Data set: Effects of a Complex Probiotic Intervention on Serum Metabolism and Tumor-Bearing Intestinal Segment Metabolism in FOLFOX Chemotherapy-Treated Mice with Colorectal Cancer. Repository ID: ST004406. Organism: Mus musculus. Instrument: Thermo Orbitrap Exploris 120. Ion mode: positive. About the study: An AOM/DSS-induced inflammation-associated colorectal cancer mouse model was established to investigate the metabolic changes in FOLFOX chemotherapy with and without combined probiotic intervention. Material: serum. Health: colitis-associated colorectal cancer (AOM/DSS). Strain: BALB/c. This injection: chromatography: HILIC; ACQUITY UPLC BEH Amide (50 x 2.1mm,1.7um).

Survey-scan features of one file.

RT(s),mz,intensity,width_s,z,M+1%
19,87.625,1.5e6,3,-,-
19,86.728,1.5e6,5,-,-
19,850.567,1.4e6,5,-,-
19,87.736,1.1e6,3,-,-
19,728.558,1.1e6,3,-,-
19,730.575,9.4e5,4,-,-
19,774.638,7.6e5,3,-,-
19,784.076,6.8e5,3,-,-
20,833.651,1.0e6,3,-,-
20,804.593,8.0e5,4,-,-
20,90.410,7.7e5,3,-,-
20,435.394,4.2e5,3,-,-
20,89.738,3.3e5,3,-,-
21,785.654,2.7e6,3,-,-
21,701.559,2.6e6,4,1,37
21,729.592,2.1e6,3,-,-
21,259.151,1.5e6,4,-,-
21,689.559,1.3e6,3,-,-
21,78.175,9.8e5,3,-,-
21,757.623,9.7e5,3,-,-
21,835.664,9.3e5,3,-,-
21,900.800,8.3e5,3,-,-
21,875.788,6.6e5,3,-,-
21,273.167,6.5e5,3,-,-
21,491.457,4.9e5,3,-,-
21,717.592,4.8e5,3,-,-
21,554.175,4.3e5,4,-,-
21,149.023,4.0e5,9,-,-
21,78.287,3.9e5,3,-,-
21,777.234,3.7e5,3,1,66
21,776.232,3.5e5,4,-,-
21,877.803,2.2e5,3,-,-
21,109.101,2.1e5,4,-,-
21,725.559,1.3e6,3,-,-
21,122.081,7.0e5,13,-,-
21,90.091,6.1e5,12,-,-
21,851.635,3.6e5,3,-,-
21,148.060,3.6e5,11,-,-
21,186.149,3.5e5,3,-,-
21,829.617,3.3e5,3,-,-
21,215.125,2.6e5,3,-,-
21,438.378,2.4e5,3,-,-
22,172.133,1.4e6,5,-,-
22,295.211,1.1e6,5,-,-
22,193.143,9.8e5,5,-,-
22,99.092,7.2e5,12,-,-
22,429.373,6.7e5,12,1,42
22,347.221,6.2e5,5,-,-
22,216.196,4.7e5,3,-,-
22,371.101,2.9e5,3,-,-
22,703.213,2.9e5,4,-,-
22,235.108,2.4e5,4,-,-
22,219.174,1.7e5,5,-,-
23,184.060,2.0e6,3,-,-
23,316.144,1.4e6,3,1,18
23,132.102,4.5e5,11,-,-
23,116.071,3.9e5,8,-,-
23,684.203,3.9e5,5,1,59
23,99.055,3.9e5,5,-,-
23,446.399,3.2e5,6,-,-
23,106.065,2.5e5,3,-,-
23,629.195,2.3e5,4,-,-
23,104.071,2.2e5,3,-,-
23,496.421,2.0e5,3,-,-
23,381.311,1.7e6,3,1,24
23,137.071,1.4e6,3,-,-
23,298.222,9.5e5,4,-,-
23,312.113,6.2e5,3,-,-
23,314.129,5.7e5,5,-,-
23,144.081,4.8e5,3,-,-
23,570.458,4.7e5,9,-,-
23,168.068,4.1e5,3,-,-
23,614.483,3.8e5,10,-,-
23,148.039,3.8e5,3,-,-
23,313.145,3.7e5,4,-,-
23,610.184,3.6e5,11,-,-
23,270.191,3.2e5,5,-,-
23,584.473,2.9e5,11,-,-
23,540.446,2.9e5,11,-,-
23,628.499,2.8e5,9,-,-
23,482.405,2.7e5,11,-,-
23,330.124,2.6e5,4,-,-
23,161.117,2.6e5,5,-,-
23,147.055,2.4e5,3,-,-
23,658.509,2.4e5,6,-,-
23,311.129,2.1e5,3,-,-
23,199.180,2.1e5,9,-,-
23,600.468,1.9e5,3,-,-
23,369.351,1.7e5,4,-,-
24,172.063,2.4e6,3,-,-
24,315.160,2.3e6,2,-,-
24,179.128,2.2e6,3,-,-
24,146.060,2.2e6,3,-,-
24,245.136,2.2e6,5,-,-
24,345.243,1.8e6,3,-,-
24,219.076,1.7e6,3,-,-
24,220.108,1.7e6,4,1,12
24,88.076,1.6e6,11,-,-
24,321.242,1.6e6,3,-,-
24,157.076,1.5e6,5,-,-
24,172.087,1.4e6,10,-,-
24,283.206,1.3e6,2,-,-
24,114.091,1.1e6,4,-,-
24,159.092,9.7e5,4,-,-
24,103.075,8.9e5,5,-,-
24,279.232,8.4e5,9,-,-
24,108.056,7.1e5,9,-,-
24,261.110,5.6e5,5,-,-
24,186.066,4.6e5,3,-,-
24,327.124,4.4e5,3,-,-
24,201.110,4.2e5,3,-,-
24,147.102,3.4e5,3,-,-
24,187.087,2.9e5,7,-,-
24,156.068,2.8e5,3,-,-
24,102.055,2.5e5,8,-,-
24,144.102,2.4e5,9,-,-
25,267.180,2.7e6,2,-,-
25,738.535,2.7e6,2,-,-
25,327.232,2.1e6,3,-,-
25,295.227,1.3e6,3,-,-
25,317.211,1.1e6,3,-,-
25,284.207,1.1e6,3,-,-
25,741.529,8.6e5,9,-,-
25,742.536,8.3e5,6,-,-
25,329.248,6.5e5,3,-,-
25,125.071,5.5e5,9,-,-
25,212.164,4.9e5,3,-,-
25,132.044,4.1e5,4,-,-
25,332.139,3.5e5,4,-,-
25,375.145,2.5e5,7,-,-
25,290.129,2.2e5,5,-,-
25,357.134,2.1e5,3,-,-
25,192.159,2.6e6,4,-,-
25,213.102,2.1e6,2,-,-
25,231.120,1.9e6,3,-,-
25,359.150,1.7e6,3,-,-
25,165.112,1.7e6,3,-,-
25,329.140,9.3e5,6,-,-
25,254.196,8.0e5,2,-,-
25,185.071,7.8e5,5,-,-
25,253.164,6.9e5,3,-,-
25,874.544,6.2e5,3,-,-
25,907.530,5.1e5,3,-,-
25,923.505,4.3e5,3,-,-
25,884.565,4.0e5,5,-,-
25,176.071,2.1e5,9,-,-
26,354.264,2.3e6,2,-,-
26,207.076,1.8e6,3,-,-
26,325.145,1.6e6,3,-,-
26,233.092,1.6e6,9,1,14
26,359.219,1.4e6,2,-,-
26,792.551,1.0e6,3,1,41
26,382.295,9.4e5,2,-,-
26,326.149,7.8e5,3,-,-
26,347.150,3.7e5,4,-,-
26,850.543,2.7e5,3,-,-
26,279.093,2.0e5,7,-,-
26,111.092,1.8e5,5,-,-
27,290.269,2.1e6,2,-,-
27,170.071,9.9e5,7,-,-
27,990.703,7.8e5,2,-,-
27,263.164,7.7e5,2,-,-
27,833.656,6.9e5,5,-,-
27,745.557,6.4e5,5,-,-
27,145.076,5.4e5,7,-,-
27,805.626,2.7e6,8,-,-
27,731.608,2.4e6,8,-,-
27,89.060,1.7e6,4,-,-
27,809.651,1.6e6,7,-,-
27,689.559,1.5e6,8,1,44
27,90.067,1.4e6,3,-,-
27,233.079,1.4e6,3,-,-
27,212.149,1.1e6,3,-,-
27,729.593,1.1e6,7,-,-
27,133.086,9.2e5,3,-,-
27,581.239,6.9e5,5,1,39
27,193.122,6.0e5,4,-,-
27,275.125,5.9e5,3,-,-
27,279.159,5.0e5,13,-,-
27,725.561,4.9e5,6,-,-
27,189.052,3.3e5,3,-,-
27,920.585,2.7e5,6,-,-
27,101.071,2.4e5,5,-,-
28,785.653,2.4e6,7,1,51
28,799.670,1.9e6,8,1,52
28,262.238,1.8e6,3,-,-
28,450.379,1.4e6,2,-,-
28,331.155,1.2e6,3,1,27
28,86.953,1.2e6,4,-,-
28,730.577,1.1e6,5,-,-
28,431.314,1.1e6,2,-,-
28,173.078,1.1e6,3,-,-
28,256.175,1.0e6,3,-,-
28,786.639,9.4e5,6,-,-
28,78.175,9.1e5,7,-,-
28,168.123,8.3e5,3,-,-
28,261.131,7.9e5,3,-,-
28,835.664,5.9e5,5,1,56
28,90.410,5.8e5,7,-,-
28,745.598,5.7e5,5,-,-
